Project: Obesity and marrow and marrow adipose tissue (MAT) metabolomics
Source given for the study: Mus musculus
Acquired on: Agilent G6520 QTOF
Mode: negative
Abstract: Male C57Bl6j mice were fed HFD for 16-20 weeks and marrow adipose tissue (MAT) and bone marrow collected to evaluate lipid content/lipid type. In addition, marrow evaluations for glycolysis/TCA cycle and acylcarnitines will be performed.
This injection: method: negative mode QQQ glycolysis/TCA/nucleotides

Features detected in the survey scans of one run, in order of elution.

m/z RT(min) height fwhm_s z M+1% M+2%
221.845 18.20 1.2e3 25 - - -
338.900 18.20 1.1e3 62 - - -
317.094 18.20 8.9e2 14 - - -
209.067 18.20 8.9e2 35 - - -
544.306 18.20 8.8e2 35 - - -
403.001 18.21 1.2e3 19 - - -
477.268 18.21 1.1e3 39 - - -
490.286 18.23 1.7e3 29 - - -
673.348 18.23 1.3e3 44 - - -
316.068 18.23 1.2e3 18 - - -
475.286 18.23 9.7e2 22 - - -
390.132 18.23 8.8e2 15 - - -
401.203 18.23 8.6e2 15 - - -
372.142 18.23 7.9e2 8 - - -
532.318 18.25 1.1e3 45 - - -
460.238 18.25 1.0e3 20 - - -
133.015 18.25 9.4e2 23 - - -
397.868 18.25 8.6e2 19 - - -
235.923 18.25 8.1e2 12 - - -
289.919 18.26 1.8e3 22 - - -
238.979 18.26 9.4e2 9 - - -
419.035 18.31 1.1e3 13 - - -
421.041 18.33 8.0e2 11 - - -
561.980 18.34 1.7e3 6 - - -
421.228 18.34 9.3e2 11 - - -
419.995 18.34 9.0e2 9 - - -
509.998 18.34 8.4e2 8 - - -
730.122 18.34 8.2e2 8 - - -
753.090 18.34 8.2e2 7 - - -
528.012 18.34 8.0e2 8 - - -
579.996 18.36 1.9e3 6 - - -
450.034 18.36 1.8e3 9 1 26 -
363.081 18.36 9.0e2 7 - - -
445.253 18.38 9.4e2 9 - - -
156.950 18.38 7.7e2 5 - - -
238.982 18.39 7.9e2 23 - - -
270.937 18.41 1.4e3 7 - - -
235.926 18.41 8.7e2 13 - - -
473.274 18.46 1.5e3 12 - - -
316.063 18.46 1.2e3 9 - - -
729.361 18.46 1.1e3 23 - - -
532.323 18.46 1.1e3 5 - - -
119.019 18.46 8.1e2 9 - - -
348.882 18.48 1.2e3 40 - - -
248.047 18.48 1.1e3 15 - - -
435.285 18.48 8.4e2 62 - - -
403.000 18.49 1.7e3 53 - - -
270.932 18.49 1.3e3 9 - - -
389.123 18.49 1.3e3 11 - - -
253.018 18.49 1.2e3 9 - - -
491.273 18.49 1.2e3 22 - - -
516.290 18.49 1.1e3 11 - - -
240.873 18.49 1.1e3 4 - - -
288.070 18.49 1.0e3 42 - - -
415.183 18.49 8.4e2 45 - - -
432.263 18.49 8.1e2 15 - - -
331.107 18.51 1.4e3 9 - - -
390.255 18.51 1.1e3 215 - - -
464.267 18.51 1.0e3 19 - - -
112.939 18.51 1.0e3 18 - - -
527.282 18.51 1.0e3 7 - - -
559.072 18.51 1.0e3 92 - - -
460.240 18.51 9.7e2 16 - - -
431.183 18.51 8.9e2 23 - - -
519.288 18.51 8.4e2 15 - - -
617.355 18.51 8.1e2 18 - - -
174.058 18.51 8.0e2 20 - - -
178.860 18.53 1.4e3 10 - - -
418.233 18.53 1.3e3 66 - - -
333.814 18.53 1.3e3 10 - - -
179.861 18.53 1.2e3 9 - - -
352.862 18.53 1.1e3 30 - - -
500.272 18.53 8.1e2 15 - - -
581.357 18.53 7.9e2 29 - - -
258.837 18.54 1.6e3 13 - - -
259.822 18.54 1.3e3 31 - - -
341.034 18.54 1.2e3 54 - - -
182.861 18.54 1.2e3 13 - - -
174.861 18.54 1.1e3 10 - - -
347.086 18.56 2.0e3 6 - - -
256.838 18.56 1.5e3 11 - - -
419.219 18.56 1.2e3 37 - - -
252.844 18.56 1.2e3 10 - - -
260.836 18.56 1.0e3 9 - - -
331.922 18.56 9.8e2 51 - - -
254.842 18.56 9.2e2 13 - - -
238.872 18.56 8.1e2 6 - - -
332.818 18.56 8.0e2 14 - - -
180.860 18.58 1.9e3 11 - - -
336.816 18.58 1.6e3 11 - - -
335.809 18.58 1.2e3 16 - - -
176.861 18.58 1.1e3 9 - - -
605.347 18.58 1.1e3 21 - - -
177.861 18.58 1.1e3 15 - - -
260.840 18.58 1.1e3 11 - - -
254.838 18.58 8.9e2 17 - - -
664.346 18.58 8.9e2 18 - - -
289.099 18.58 8.6e2 11 - - -
639.324 18.58 8.3e2 21 - - -
505.284 18.59 2.1e3 68 1 38 -
316.068 18.59 1.3e3 32 - - -
338.815 18.59 1.0e3 10 - - -
518.285 18.59 9.9e2 12 - - -
252.840 18.59 9.1e2 9 - - -
401.206 18.59 8.1e2 6 - - -
485.269 18.61 1.3e3 74 - - -
389.129 18.61 1.1e3 7 - - -
329.928 18.61 8.2e2 26 - - -
337.902 18.63 2.0e3 97 - - -
235.924 18.63 9.1e2 82 - - -
527.287 18.63 9.1e2 4 - - -
294.891 18.64 1.2e3 76 - - -
348.888 18.64 1.2e3 10 - - -
132.870 18.64 9.0e2 54 - - -
135.895 18.64 8.1e2 5 - - -
380.905 18.64 7.9e2 9 - - -
346.068 18.66 1.9e3 11 - - -
209.067 18.66 8.7e2 9 - - -
472.253 18.68 1.7e3 59 - - -
290.911 18.68 1.6e3 28 - - -
663.347 18.68 1.5e3 48 - - -
531.305 18.68 1.5e3 24 - - -
331.104 18.68 1.2e3 8 - - -
516.291 18.68 1.2e3 13 - - -
661.375 18.68 9.8e2 57 - - -
458.226 18.68 9.0e2 38 - - -
389.124 18.69 1.2e3 12 - - -
248.049 18.69 1.1e3 9 - - -
395.871 18.69 8.0e2 82 - - -
365.892 18.71 1.5e3 96 - - -
177.042 18.71 1.0e3 24 - - -
253.018 18.71 9.5e2 7 - - -
444.872 18.71 7.8e2 35 - - -
291.099 18.71 7.7e2 13 - - -
346.880 18.73 2.1e3 54 3 31 -
323.043 18.73 1.8e3 10 - - -
544.300 18.73 1.0e3 8 - - -
499.283 18.74 1.4e3 117 - - -
415.179 18.74 9.4e2 5 - - -
401.199 18.74 8.2e2 19 - - -
665.337 18.76 9.7e2 30 - - -
367.070 18.78 9.1e2 32 - - -
446.241 18.79 1.6e3 105 - - -
447.271 18.79 1.3e3 49 - - -
442.871 18.79 1.2e3 45 - - -
528.302 18.79 8.3e2 15 - - -
403.188 18.79 7.8e2 19 - - -
299.823 18.81 1.3e3 52 - - -
259.019 18.81 9.0e2 7 - - -
519.280 18.81 8.9e2 35 - - -
375.186 18.81 8.1e2 4 - - -
347.090 18.83 2.1e3 37 - - -
490.286 18.83 1.8e3 29 - - -
727.364 18.83 1.2e3 122 - - -
605.349 18.83 8.5e2 49 - - -
638.335 18.83 7.7e2 22 - - -
532.316 18.84 1.4e3 36 - - -
248.047 18.86 1.2e3 23 - - -
471.262 18.86 1.1e3 81 - - -
546.317 18.86 1.1e3 61 - - -
196.998 18.86 9.9e2 16 - - -
358.161 18.86 8.5e2 60 - - -
472.253 18.88 1.8e3 29 - - -
408.284 18.88 9.1e2 78 - - -
275.108 18.88 8.4e2 25 - - -
331.106 18.89 1.7e3 35 - - -
500.264 18.89 8.5e2 16 - - -
313.911 18.91 1.3e3 65 - - -
250.982 18.93 1.5e3 100 - - -
491.272 18.93 1.4e3 45 - - -
389.125 18.93 1.4e3 22 - - -
617.350 18.93 9.8e2 94 - - -
398.866 18.93 9.1e2 45 - - -
506.298 18.93 8.1e2 9 - - -
357.001 18.93 8.1e2 9 - - -
504.297 18.94 2.0e3 121 - - -
233.062 18.94 1.2e3 56 - - -
477.270 18.94 1.2e3 30 - - -
346.080 18.94 1.0e3 7 - - -
341.038 18.94 1.0e3 15 - - -
332.139 18.94 9.0e2 13 - - -
621.323 18.96 1.9e3 9 - - -
212.932 18.96 1.6e3 68 - - -
421.225 18.96 1.1e3 54 - - -
430.979 18.96 1.0e3 9 - - -
517.283 18.98 1.9e3 115 - - -
329.096 18.98 1.4e3 51 - - -
276.053 18.98 1.3e3 27 - - -
317.097 18.98 1.3e3 51 - - -
579.333 18.98 1.1e3 85 - - -
360.143 18.98 8.6e2 6 - - -
560.310 18.98 7.9e2 38 - - -
527.285 18.99 1.2e3 12 - - -
440.876 18.99 1.2e3 94 1 39 -
397.868 18.99 9.1e2 73 - - -
681.352 18.99 8.9e2 56 - - -
380.910 18.99 8.4e2 78 - - -
459.313 18.99 8.3e2 9 - - -
289.914 19.01 2.0e3 48 - - -
260.921 19.01 1.5e3 59 - - -
431.183 19.01 9.4e2 14 - - -
581.361 19.01 8.8e2 47 - - -
697.354 19.02 1.4e3 60 - - -
460.237 19.02 1.3e3 44 - - -
372.137 19.02 8.7e2 39 - - -
195.035 19.02 7.9e2 27 - - -
335.905 19.04 1.9e3 97 - - -
119.015 19.04 9.6e2 12 - - -
352.864 19.04 8.6e2 10 - - -
490.285 19.06 2.0e3 157 - - -
673.347 19.06 1.3e3 62 - - -
259.817 19.06 1.1e3 27 - - -
253.019 19.06 8.6e2 6 - - -
476.313 19.06 8.3e2 8 - - -
290.910 19.07 1.6e3 78 - - -
531.303 19.07 1.5e3 39 - - -
136.937 19.07 1.5e3 45 - - -
516.284 19.07 9.7e2 25 - - -
664.336 19.07 9.3e2 48 - - -
288.071 19.09 1.1e3 28 - - -
474.847 19.09 8.8e2 57 - - -
518.285 19.09 7.8e2 27 - - -
639.321 19.09 7.7e2 18 - - -
388.136 19.11 1.8e3 52 - - -
326.024 19.11 1.4e3 62 - - -
316.065 19.11 1.4e3 24 - - -
304.066 19.11 1.3e3 55 - - -
270.900 19.11 1.2e3 18 - - -
545.296 19.11 1.0e3 49 - - -
473.270 19.12 2.0e3 104 - - -
261.060 19.12 1.2e3 92 - - -
390.132 19.12 1.2e3 51 - - -
635.361 19.14 2.1e3 144 - - -
486.258 19.14 1.9e3 61 - - -
297.825 19.14 1.8e3 54 - - -
665.337 19.14 8.7e2 11 - - -
419.220 19.16 1.2e3 21 - - -
313.910 19.17 1.7e3 24 - - -
506.300 19.17 9.7e2 6 - - -
545.304 19.17 8.5e2 11 - - -
418.226 19.19 1.1e3 11 - - -
367.891 19.19 9.0e2 62 - - -
464.270 19.21 1.1e3 89 - - -
156.947 19.21 1.1e3 46 - - -
502.269 19.22 1.5e3 59 - - -
293.893 19.22 1.4e3 96 - - -
447.272 19.22 1.2e3 23 - - -
544.308 19.22 8.5e2 31 - - -
253.020 19.24 1.2e3 7 - - -
663.354 19.24 9.9e2 6 - - -
256.239 19.27 9.3e2 75 - - -
636.361 19.29 1.0e3 48 - - -
435.291 19.29 9.3e2 8 - - -
747.095 19.32 1.6e3 6 1 29 -
544.006 19.32 1.1e3 9 1 31 -
518.007 19.32 1.0e3 10 1 43 -
365.056 19.32 8.9e2 8 - - -
466.028 19.34 1.6e3 10 1 21 -
195.907 19.34 9.7e2 13 - - -
135.895 19.36 8.1e2 45 - - -
272.886 19.37 1.7e3 14 - - -
435.288 19.39 1.1e3 44 - - -
289.097 19.39 9.5e2 8 - - -
270.935 19.39 8.5e2 11 - - -
416.268 19.39 8.3e2 10 - - -
253.015 19.39 8.1e2 8 - - -
559.076 19.41 8.8e2 9 - - -
681.352 19.42 8.3e2 43 - - -
348.877 19.44 1.1e3 10 - - -
765.347 19.46 8.3e2 39 - - -
261.063 19.47 1.1e3 15 - - -
408.285 19.47 9.9e2 56 - - -
664.337 19.47 8.7e2 14 - - -
669.099 19.49 1.5e3 8 1 25 -
663.345 19.49 1.1e3 26 - - -
699.357 19.49 1.0e3 54 1 38 -
500.270 19.49 8.2e2 9 - - -
375.178 19.49 7.7e2 9 - - -
519.282 19.51 7.7e2 13 - - -
445.242 19.52 1.2e3 14 - - -
474.253 19.52 1.1e3 11 - - -
284.269 19.54 9.9e2 46 - - -
352.860 19.54 9.2e2 54 - - -
458.225 19.54 8.6e2 47 - - -
639.316 19.56 7.8e2 25 - - -
326.022 19.57 1.3e3 6 - - -
316.065 19.57 1.1e3 36 - - -
119.019 19.57 1.1e3 33 - - -
516.294 19.57 9.7e2 14 - - -
491.269 19.59 1.3e3 10 - - -
474.260 19.59 9.7e2 5 - - -
506.299 19.59 8.3e2 21 - - -
209.066 19.59 8.2e2 11 - - -
435.288 19.61 9.5e2 10 - - -
329.927 19.61 8.1e2 31 - - -
444.866 19.61 8.0e2 35 - - -
477.268 19.62 1.2e3 47 - - -
514.297 19.62 1.1e3 29 - - -
259.819 19.62 1.0e3 48 - - -
475.281 19.62 9.7e2 31 - - -
133.015 19.64 1.7e3 5 - - -
531.297 19.64 1.4e3 14 - - -
418.229 19.64 1.3e3 27 - - -
416.273 19.64 9.4e2 60 - - -
665.340 19.64 8.5e2 29 - - -
156.946 19.64 8.4e2 31 - - -
434.299 19.65 1.4e3 189 - - -
377.091 19.65 8.1e2 29 - - -
401.202 19.65 8.0e2 58 - - -
346.096 19.65 7.8e2 29 - - -
338.899 19.67 1.5e3 88 - - -
331.106 19.67 1.3e3 28 - - -
546.318 19.67 1.2e3 30 - - -
317.099 19.67 1.2e3 32 - - -
253.019 19.67 1.2e3 19 - - -
516.287 19.67 9.9e2 32 - - -
518.284 19.69 8.3e2 12 - - -
389.127 19.70 1.3e3 28 - - -
348.879 19.70 1.2e3 20 - - -
270.904 19.70 1.0e3 7 - - -
390.130 19.70 8.7e2 35 - - -
311.909 19.72 2.0e3 19 - - -
447.267 19.72 1.2e3 13 - - -
418.234 19.74 1.2e3 14 - - -
233.060 19.75 1.2e3 13 - - -
189.041 19.75 1.2e3 9 - - -
435.284 19.75 1.0e3 5 - - -
330.085 19.75 8.3e2 22 - - -
445.248 19.77 1.2e3 9 - - -
276.053 19.77 8.6e2 7 - - -
543.288 19.77 7.9e2 9 - - -
663.349 19.79 1.5e3 19 - - -
248.046 19.79 1.2e3 67 - - -
500.272 19.79 9.2e2 22 - - -
519.276 19.79 8.9e2 37 - - -
505.283 19.82 1.8e3 35 - - -
449.293 19.82 1.5e3 261 - - -
532.318 19.82 1.3e3 123 - - -
442.871 19.82 1.2e3 46 - - -
445.243 19.82 1.0e3 20 - - -
544.304 19.82 9.7e2 56 - - -
506.295 19.82 8.3e2 9 - - -
415.181 19.82 7.9e2 34 - - -
347.092 19.84 1.8e3 22 - - -
211.934 19.84 1.4e3 136 - - -
502.273 19.84 1.2e3 10 - - -
485.270 19.84 1.2e3 137 - - -
299.822 19.84 1.1e3 23 - - -
288.070 19.84 1.0e3 8 - - -
527.277 19.84 9.3e2 19 - - -
270.900 19.84 9.2e2 7 - - -
212.932 19.85 1.1e3 29 - - -
155.947 19.85 1.1e3 10 - - -
605.347 19.85 9.3e2 47 - - -
367.891 19.85 8.0e2 42 - - -
326.025 19.87 1.3e3 21 - - -
372.141 19.87 8.3e2 6 - - -
504.299 19.89 2.0e3 61 - - -
339.039 19.89 1.9e3 10 - - -
346.879 19.89 1.6e3 30 3 32 -
294.891 19.89 1.1e3 17 - - -
471.261 19.89 9.4e2 26 - - -
398.867 19.89 8.3e2 24 - - -
214.917 19.90 8.0e2 30 - - -
491.279 19.92 1.3e3 7 - - -
177.041 19.97 1.2e3 23 - - -
309.104 19.99 1.6e3 20 - - -
312.970 19.99 1.2e3 9 - - -
573.028 20.00 1.4e3 5 - - -
352.998 20.00 1.3e3 7 - - -
257.009 20.00 1.3e3 8 - - -
195.909 20.00 8.6e2 7 - - -
374.980 20.00 8.3e2 9 - - -
229.013 20.00 8.0e2 21 - - -
394.954 20.00 7.7e2 6 - - -
438.962 20.02 9.4e2 10 - - -
456.972 20.02 9.1e2 10 - - -
168.990 20.05 1.0e3 20 - - -
486.261 20.05 9.9e2 9 - - -
303.014 20.09 1.6e3 10 - - -
458.227 20.09 7.9e2 55 - - -
245.010 20.10 2.1e3 8 - - -
327.018 20.10 2.0e3 12 1 21 -
637.343 20.10 1.3e3 35 - - -
673.349 20.10 1.1e3 17 - - -
233.062 20.10 1.0e3 12 - - -
348.881 20.10 7.9e2 5 - - -
474.259 20.10 7.8e2 11 - - -
237.009 20.12 1.6e3 7 - - -
472.253 20.12 1.1e3 28 - - -
579.332 20.12 1.1e3 50 1 35 -
155.034 20.12 1.1e3 8 - - -
397.868 20.12 8.5e2 10 - - -
474.251 20.12 8.2e2 11 - - -
505.285 20.14 1.7e3 21 - - -
261.061 20.14 1.2e3 15 - - -
697.354 20.14 1.0e3 56 1 65 -
253.015 20.14 8.6e2 10 - - -
389.127 20.14 8.1e2 10 - - -
304.063 20.14 8.1e2 11 - - -
